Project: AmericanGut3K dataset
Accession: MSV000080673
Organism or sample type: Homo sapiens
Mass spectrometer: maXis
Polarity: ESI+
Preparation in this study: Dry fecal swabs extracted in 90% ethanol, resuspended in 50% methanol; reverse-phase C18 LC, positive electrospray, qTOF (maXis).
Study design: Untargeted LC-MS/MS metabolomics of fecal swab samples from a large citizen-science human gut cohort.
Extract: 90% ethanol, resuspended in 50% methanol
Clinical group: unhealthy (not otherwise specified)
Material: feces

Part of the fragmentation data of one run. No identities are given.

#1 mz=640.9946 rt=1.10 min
| MZ | intensity |
| --- | --- |
| 189.9396 | 577 |
| 313.9412 | 666 |
| 315.9991 | 577 |
| 409.1083 | 843 |
| 424.8465 | 555 |
| 444.5219 | 666 |
| 468.9808 | 555 |
| 471.7035 | 710 |
| 499.9835 | 599 |
| 640.9984 | 999 |

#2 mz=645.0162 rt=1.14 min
| MZ | intensity |
| --- | --- |
| 288.9484 | 220 |
| 306.8585 | 266 |
| 316.9791 | 238 |
| 322.2847 | 220 |
| 351.0493 | 257 |
| 425.8873 | 220 |
| 432.9804 | 293 |
| 518.0216 | 211 |
| 600.9194 | 238 |
| 645.0167 | 999 |

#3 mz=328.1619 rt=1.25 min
| MZ | intensity |
| --- | --- |
| 88.0700 | 104 |
| 104.0659 | 99 |
| 148.0914 | 74 |
| 159.1083 | 79 |
| 181.0771 | 177 |
| 192.0988 | 117 |
| 198.0836 | 190 |
| 237.0957 | 667 |
| 270.3330 | 96 |
| 328.1591 | 999 |

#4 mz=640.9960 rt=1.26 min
| MZ | intensity |
| --- | --- |
| 155.0664 | 885 |
| 247.9285 | 685 |
| 328.9427 | 657 |
| 328.9862 | 742 |
| 441.4971 | 828 |
| 511.1646 | 685 |
| 569.9974 | 999 |
| 577.1464 | 713 |
| 593.4675 | 828 |
| 603.0305 | 799 |

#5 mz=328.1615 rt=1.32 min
| MZ | intensity |
| --- | --- |
| 84.0455 | 71 |
| 133.0850 | 77 |
| 142.0597 | 86 |
| 181.0728 | 196 |
| 198.0835 | 196 |
| 222.9283 | 86 |
| 236.1086 | 98 |
| 237.0991 | 824 |
| 249.2013 | 92 |
| 328.1612 | 999 |

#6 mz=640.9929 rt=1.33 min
| MZ | intensity |
| --- | --- |
| 183.1069 | 245 |
| 281.0086 | 264 |
| 288.9179 | 294 |
| 419.4753 | 313 |
| 500.3210 | 382 |
| 542.0034 | 245 |
| 602.0244 | 999 |
| 612.8387 | 323 |
| 619.9825 | 245 |
| 640.9952 | 333 |

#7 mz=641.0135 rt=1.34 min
| MZ | intensity |
| --- | --- |
| 301.9077 | 426 |
| 461.7142 | 317 |
| 465.0560 | 268 |
| 514.8903 | 426 |
| 521.8807 | 317 |
| 556.2841 | 390 |
| 580.9427 | 414 |
| 602.0182 | 999 |
| 615.0089 | 378 |
| 637.9848 | 475 |

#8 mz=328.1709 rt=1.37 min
| MZ | intensity |
| --- | --- |
| 114.0872 | 197 |
| 148.0921 | 160 |
| 180.0758 | 289 |
| 198.0838 | 444 |
| 223.0811 | 115 |
| 237.0991 | 999 |
| 238.0921 | 147 |
| 239.0209 | 101 |
| 244.9200 | 101 |
| 286.9700 | 128 |

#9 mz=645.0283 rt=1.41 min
| MZ | intensity |
| --- | --- |
| 83.0195 | 298 |
| 254.0747 | 333 |
| 288.9198 | 999 |
| 331.9261 | 333 |
| 442.1236 | 421 |
| 517.9988 | 351 |
| 541.8828 | 491 |
| 567.7996 | 754 |
| 602.0184 | 316 |
| 641.5074 | 719 |

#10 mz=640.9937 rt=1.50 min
| MZ | intensity |
| --- | --- |
| 79.0194 | 428 |
| 165.9488 | 296 |
| 176.9959 | 274 |
| 244.9183 | 296 |
| 331.2231 | 351 |
| 382.8998 | 307 |
| 407.9699 | 307 |
| 488.9096 | 296 |
| 602.0259 | 999 |
| 602.0667 | 516 |

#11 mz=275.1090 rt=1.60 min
| MZ | intensity |
| --- | --- |
| 144.9583 | 93 |
| 218.9931 | 93 |
| 231.0826 | 66 |
| 232.0849 | 50 |
| 253.0226 | 96 |
| 259.1191 | 235 |
| 275.1091 | 999 |

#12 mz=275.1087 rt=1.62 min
| MZ | intensity |
| --- | --- |
| 142.9464 | 41 |
| 168.9553 | 53 |
| 179.0799 | 53 |
| 227.9973 | 37 |
| 244.8690 | 37 |
| 250.9545 | 64 |
| 259.1147 | 115 |
| 275.1098 | 999 |

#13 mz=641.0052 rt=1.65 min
| MZ | intensity |
| --- | --- |
| 203.9537 | 458 |
| 245.9299 | 333 |
| 311.1913 | 361 |
| 321.2152 | 347 |
| 483.4011 | 624 |
| 543.9887 | 402 |
| 547.8669 | 375 |
| 575.2173 | 430 |
| 602.0354 | 708 |
| 641.0140 | 999 |

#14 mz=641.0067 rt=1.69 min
| MZ | intensity |
| --- | --- |
| 195.9827 | 403 |
| 217.0088 | 354 |
| 223.9710 | 451 |
| 347.9259 | 370 |
| 364.7603 | 387 |
| 422.9183 | 564 |
| 518.0019 | 596 |
| 561.9951 | 354 |
| 603.7387 | 403 |
| 641.0026 | 999 |

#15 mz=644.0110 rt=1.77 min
| MZ | intensity |
| --- | --- |
| 296.9259 | 67 |
| 384.0859 | 58 |
| 440.8470 | 100 |
| 478.0130 | 90 |
| 479.3682 | 114 |
| 538.9723 | 85 |
| 541.4507 | 81 |
| 560.3687 | 60 |
| 602.0201 | 133 |
| 644.0168 | 999 |

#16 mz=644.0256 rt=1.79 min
| MZ | intensity |
| --- | --- |
| 254.8891 | 716 |
| 274.9377 | 521 |
| 453.4783 | 500 |
| 472.4664 | 565 |
| 535.8989 | 760 |
| 538.4146 | 999 |
| 602.0106 | 782 |
| 602.0418 | 543 |
| 622.0403 | 543 |
| 640.9976 | 716 |

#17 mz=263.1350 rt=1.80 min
| MZ | intensity |
| --- | --- |
| 261.1285 | 999 |
| 263.1339 | 231 |

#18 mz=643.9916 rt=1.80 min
| MZ | intensity |
| --- | --- |
| 269.9257 | 302 |
| 393.0782 | 372 |
| 455.9904 | 523 |
| 477.4885 | 372 |
| 544.9500 | 349 |
| 562.0074 | 430 |
| 602.0237 | 500 |
| 641.0005 | 999 |
| 641.5206 | 465 |
| 642.0050 | 325 |

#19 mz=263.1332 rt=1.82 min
| MZ | intensity |
| --- | --- |
| 261.1273 | 999 |
| 263.1360 | 312 |

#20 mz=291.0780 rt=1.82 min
| MZ | intensity |
| --- | --- |
| 177.0408 | 99 |
| 203.0638 | 99 |
| 221.0629 | 73 |
| 231.0808 | 93 |
| 233.0649 | 76 |
| 247.0769 | 85 |
| 255.0289 | 105 |
| 285.9466 | 85 |
| 289.0855 | 999 |
| 291.0822 | 485 |

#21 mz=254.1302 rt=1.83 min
| MZ | intensity |
| --- | --- |
| 87.0428 | 151 |
| 89.0591 | 597 |
| 103.0375 | 999 |
| 121.0822 | 296 |
| 131.0676 | 358 |
| 133.0842 | 960 |
| 147.0632 | 192 |
| 177.1121 | 164 |
| 207.1214 | 483 |
| 239.1468 | 797 |

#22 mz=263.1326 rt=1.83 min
| MZ | intensity |
| --- | --- |
| 261.1288 | 999 |
| 263.1322 | 362 |

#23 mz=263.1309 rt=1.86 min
| MZ | intensity |
| --- | --- |
| 186.9359 | 51 |
| 261.1285 | 999 |

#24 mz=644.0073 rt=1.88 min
| MZ | intensity |
| --- | --- |
| 302.1114 | 71 |
| 376.0997 | 59 |
| 393.9730 | 68 |
| 457.1360 | 75 |
| 519.9957 | 73 |
| 544.0231 | 105 |
| 602.0284 | 127 |
| 637.9732 | 75 |
| 641.0088 | 260 |
| 644.0099 | 999 |

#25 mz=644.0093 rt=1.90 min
| MZ | intensity |
| --- | --- |
| 306.8320 | 92 |
| 361.0712 | 81 |
| 404.8087 | 78 |
| 487.6740 | 81 |
| 494.7616 | 78 |
| 602.0193 | 159 |
| 617.9675 | 78 |
| 622.0201 | 103 |
| 641.0049 | 218 |
| 644.0112 | 999 |

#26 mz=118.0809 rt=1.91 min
| MZ | intensity |
| --- | --- |
| 83.0475 | 708 |
| 94.9393 | 999 |

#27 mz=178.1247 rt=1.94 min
| MZ | intensity |
| --- | --- |
| 91.0525 | 106 |
| 119.0440 | 115 |
| 154.9405 | 58 |
| 178.1210 | 999 |

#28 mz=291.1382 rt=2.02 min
| MZ | intensity |
| --- | --- |
| 215.0296 | 68 |
| 244.9107 | 84 |
| 246.1898 | 53 |
| 250.0439 | 81 |
| 259.1151 | 177 |
| 272.9230 | 72 |
| 289.1115 | 78 |
| 291.1422 | 999 |

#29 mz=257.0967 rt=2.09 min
| MZ | intensity |
| --- | --- |
| 140.9511 | 78 |
| 163.9749 | 71 |
| 194.9547 | 126 |
| 203.8752 | 95 |
| 217.0691 | 85 |
| 227.0661 | 146 |
| 238.8890 | 102 |
| 242.9336 | 119 |
| 257.0986 | 999 |

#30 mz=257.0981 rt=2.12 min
| MZ | intensity |
| --- | --- |
| 138.9795 | 49 |
| 139.1325 | 108 |
| 140.0667 | 80 |
| 157.1148 | 58 |
| 170.8777 | 83 |
| 198.9268 | 68 |
| 210.0788 | 65 |
| 239.1492 | 184 |
| 255.0867 | 71 |
| 257.1005 | 999 |

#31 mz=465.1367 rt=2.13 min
| MZ | intensity |
| --- | --- |
| 89.0478 | 82 |
| 127.0332 | 88 |
| 182.9936 | 99 |
| 208.0005 | 85 |
| 209.0296 | 96 |
| 317.1801 | 105 |
| 375.7412 | 91 |
| 386.9973 | 74 |
| 445.8071 | 74 |
| 465.1383 | 999 |

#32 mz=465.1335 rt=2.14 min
| MZ | intensity |
| --- | --- |
| 81.0697 | 94 |
| 158.0726 | 129 |
| 176.9900 | 67 |
| 193.0278 | 75 |
| 221.0780 | 75 |
| 261.0469 | 67 |
| 263.9430 | 67 |
| 269.0222 | 78 |
| 371.9727 | 89 |
| 465.1392 | 999 |

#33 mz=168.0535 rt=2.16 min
| MZ | intensity |
| --- | --- |
| 84.9612 | 107 |
| 117.0377 | 47 |
| 125.9809 | 39 |
| 126.0447 | 90 |
| 126.9692 | 33 |
| 135.0473 | 78 |
| 139.0487 | 105 |
| 148.0585 | 71 |
| 162.0063 | 32 |
| 168.0536 | 999 |

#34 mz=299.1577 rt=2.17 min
| MZ | intensity |
| --- | --- |
| 89.0587 | 376 |
| 103.0374 | 65 |
| 133.0843 | 209 |
| 177.1101 | 168 |
| 283.1735 | 999 |
| 284.1786 | 74 |

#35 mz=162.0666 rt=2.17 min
| MZ | intensity |
| --- | --- |
| 86.1208 | 176 |
| 113.0340 | 257 |
| 117.0391 | 108 |
| 126.0426 | 517 |
| 139.0490 | 999 |
| 139.9768 | 108 |
| 140.0571 | 101 |
| 145.0155 | 213 |
| 148.0564 | 388 |
| 162.0661 | 209 |

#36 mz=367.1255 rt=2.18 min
| MZ | intensity |
| --- | --- |
| 117.0882 | 113 |
| 124.9876 | 139 |
| 154.9912 | 110 |
| 163.0254 | 191 |
| 189.0407 | 120 |
| 208.1196 | 113 |
| 251.0801 | 230 |
| 277.0965 | 262 |
| 321.1234 | 999 |
| 322.1258 | 294 |

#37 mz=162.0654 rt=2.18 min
| MZ | intensity |
| --- | --- |
| 96.0961 | 153 |
| 98.9735 | 143 |
| 102.9863 | 163 |
| 126.0394 | 124 |
| 139.0498 | 999 |
| 140.0492 | 119 |
| 143.0010 | 110 |
| 145.0060 | 163 |
| 148.0558 | 153 |
| 162.0679 | 134 |

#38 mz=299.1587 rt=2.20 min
| MZ | intensity |
| --- | --- |
| 87.0422 | 69 |
| 89.0583 | 376 |
| 103.0371 | 185 |
| 133.0831 | 242 |
| 177.1095 | 157 |
| 195.1266 | 53 |
| 283.1729 | 999 |
| 284.1763 | 73 |

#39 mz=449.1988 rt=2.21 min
| MZ | intensity |
| --- | --- |
| 93.0684 | 117 |
| 191.9504 | 96 |
| 206.1201 | 93 |
| 270.0562 | 89 |
| 301.0563 | 93 |
| 321.1185 | 86 |
| 377.9299 | 89 |
| 412.7961 | 96 |
| 447.1185 | 93 |
| 449.2015 | 999 |

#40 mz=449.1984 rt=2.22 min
| MZ | intensity |
| --- | --- |
| 109.0267 | 117 |
| 180.0294 | 96 |
| 244.1065 | 103 |
| 313.8739 | 72 |
| 316.3145 | 127 |
| 339.2141 | 72 |
| 370.1333 | 96 |
| 382.8211 | 120 |
| 406.9573 | 127 |
| 449.2019 | 999 |

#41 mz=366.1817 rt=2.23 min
| MZ | intensity |
| --- | --- |
| 81.0678 | 60 |
| 105.0126 | 60 |
| 133.1086 | 70 |
| 185.9826 | 51 |
| 321.1198 | 147 |
| 347.1243 | 72 |
| 347.1628 | 999 |
| 348.1305 | 89 |
| 348.1709 | 168 |
| 366.1772 | 479 |

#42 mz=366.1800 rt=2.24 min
| MZ | intensity |
| --- | --- |
| 164.9978 | 70 |
| 200.8884 | 51 |
| 205.0201 | 67 |
| 277.0929 | 65 |
| 295.1140 | 53 |
| 321.1177 | 51 |
| 347.1672 | 999 |
| 348.1650 | 401 |
| 364.1610 | 76 |
| 366.1823 | 306 |

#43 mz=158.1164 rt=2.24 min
| MZ | intensity |
| --- | --- |
| 90.9454 | 47 |
| 106.9932 | 140 |
| 113.9665 | 87 |
| 116.0676 | 102 |
| 116.9743 | 163 |
| 125.0032 | 233 |
| 131.0843 | 73 |
| 134.9804 | 96 |
| 139.0740 | 70 |
| 158.1135 | 999 |

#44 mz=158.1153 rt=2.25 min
| MZ | intensity |
| --- | --- |
| 97.0627 | 182 |
| 97.9679 | 31 |
| 116.9625 | 39 |
| 124.9882 | 40 |
| 128.9500 | 72 |
| 133.9634 | 32 |
| 134.9864 | 35 |
| 140.1079 | 60 |
| 145.9351 | 48 |
| 158.1153 | 999 |

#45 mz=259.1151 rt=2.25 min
| MZ | intensity |
| --- | --- |
| 87.0399 | 91 |
| 107.0498 | 76 |
| 196.8940 | 91 |
| 197.0851 | 70 |
| 207.0521 | 49 |
| 241.0948 | 58 |
| 259.1117 | 999 |

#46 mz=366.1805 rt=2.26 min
| MZ | intensity |
| --- | --- |
| 218.0523 | 123 |
| 242.0279 | 135 |
| 263.0689 | 119 |
| 297.1434 | 170 |
| 321.1033 | 93 |
| 327.9041 | 85 |
| 342.1764 | 100 |
| 347.1644 | 999 |
| 348.1746 | 451 |
| 366.1761 | 467 |

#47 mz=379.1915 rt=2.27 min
| MZ | intensity |
| --- | --- |
| 136.0594 | 80 |
| 149.0127 | 99 |
| 165.9785 | 78 |
| 227.2073 | 95 |
| 259.0263 | 102 |
| 355.2112 | 80 |
| 361.1475 | 143 |
| 376.1895 | 75 |
| 377.1416 | 114 |
| 379.1949 | 999 |

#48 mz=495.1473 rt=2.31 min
| MZ | intensity |
| --- | --- |
| 125.0647 | 46 |
| 177.7813 | 73 |
| 275.0878 | 43 |
| 324.1892 | 43 |
| 375.1957 | 105 |
| 442.4732 | 38 |
| 450.3717 | 66 |
| 493.1557 | 64 |
| 493.2257 | 70 |
| 495.1481 | 999 |

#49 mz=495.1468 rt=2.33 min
| MZ | intensity |
| --- | --- |
| 101.0597 | 63 |
| 153.0143 | 67 |
| 177.1068 | 67 |
| 261.0634 | 67 |
| 291.1045 | 69 |
| 327.9366 | 67 |
| 375.1929 | 208 |
| 436.1876 | 78 |
| 493.2245 | 218 |
| 495.1488 | 999 |

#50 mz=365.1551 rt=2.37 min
| MZ | intensity |
| --- | --- |
| 305.1546 | 125 |
| 363.1611 | 999 |
| 365.1578 | 85 |

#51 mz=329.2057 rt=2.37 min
| MZ | intensity |
| --- | --- |
| 89.0583 | 999 |
| 90.0616 | 57 |
| 133.0844 | 867 |
| 134.0863 | 58 |
| 177.1109 | 355 |
| 221.1335 | 57 |
| 239.1473 | 68 |
| 283.1728 | 64 |
| 327.1998 | 869 |

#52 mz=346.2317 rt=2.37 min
| MZ | intensity |
| --- | --- |
| 89.0583 | 520 |
| 133.0845 | 433 |
| 134.0876 | 65 |
| 177.1106 | 180 |
| 221.1352 | 41 |
| 239.1485 | 48 |
| 327.2000 | 999 |
| 328.2032 | 265 |
| 329.2041 | 62 |
| 344.2325 | 44 |

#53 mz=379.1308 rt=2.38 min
| MZ | intensity |
| --- | --- |
| 163.0299 | 58 |
| 189.0391 | 60 |
| 207.0546 | 58 |
| 293.0646 | 45 |
| 319.1362 | 161 |
| 320.1382 | 69 |
| 377.1396 | 999 |
| 379.1299 | 926 |

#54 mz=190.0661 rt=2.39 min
| MZ | intensity |
| --- | --- |
| 107.0054 | 59 |
| 117.0394 | 62 |
| 126.0450 | 59 |
| 133.0156 | 62 |
| 139.0486 | 120 |
| 145.0239 | 59 |
| 148.0577 | 75 |
| 161.0635 | 337 |
| 167.9743 | 46 |
| 190.0669 | 999 |

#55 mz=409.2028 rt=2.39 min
| MZ | intensity |
| --- | --- |
| 99.0418 | 22 |
| 138.9959 | 27 |
| 248.9339 | 22 |
| 341.2387 | 22 |
| 365.1431 | 76 |
| 376.0236 | 25 |
| 391.1896 | 267 |
| 392.1964 | 42 |
| 407.1931 | 38 |
| 409.2044 | 999 |

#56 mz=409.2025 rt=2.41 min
| MZ | intensity |
| --- | --- |
| 149.0924 | 32 |
| 152.0556 | 33 |
| 205.1993 | 42 |
| 242.1319 | 32 |
| 331.1838 | 34 |
| 331.2177 | 35 |
| 391.1929 | 326 |
| 392.2079 | 59 |
| 407.1807 | 35 |
| 409.2048 | 999 |

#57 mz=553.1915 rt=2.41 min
| MZ | intensity |
| --- | --- |
| 89.0604 | 99 |
| 143.0326 | 86 |
| 170.0705 | 79 |
| 212.0569 | 69 |
| 239.0558 | 79 |
| 363.0725 | 69 |
| 425.0551 | 65 |
| 431.9882 | 65 |
| 436.0504 | 67 |
| 553.1910 | 999 |

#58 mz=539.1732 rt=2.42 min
| MZ | intensity |
| --- | --- |
| 82.8860 | 47 |
| 151.0257 | 38 |
| 305.1742 | 39 |
| 419.2201 | 113 |
| 437.2187 | 42 |
| 452.8147 | 43 |
| 465.5562 | 44 |
| 507.5132 | 41 |
| 537.1870 | 100 |
| 539.1736 | 999 |

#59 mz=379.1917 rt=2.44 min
| MZ | intensity |
| --- | --- |
| 83.0528 | 83 |
| 115.9621 | 91 |
| 135.0049 | 85 |
| 263.1131 | 77 |
| 313.2075 | 117 |
| 319.1406 | 74 |
| 339.0309 | 71 |
| 347.1671 | 245 |
| 377.1371 | 524 |
| 379.1938 | 999 |

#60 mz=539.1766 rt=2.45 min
| MZ | intensity |
| --- | --- |
| 159.1195 | 104 |
| 192.9085 | 79 |
| 225.9807 | 164 |
| 273.0439 | 79 |
| 319.1178 | 76 |
| 419.2195 | 181 |
| 439.2424 | 85 |
| 537.1915 | 158 |
| 537.2599 | 96 |
| 539.1734 | 999 |
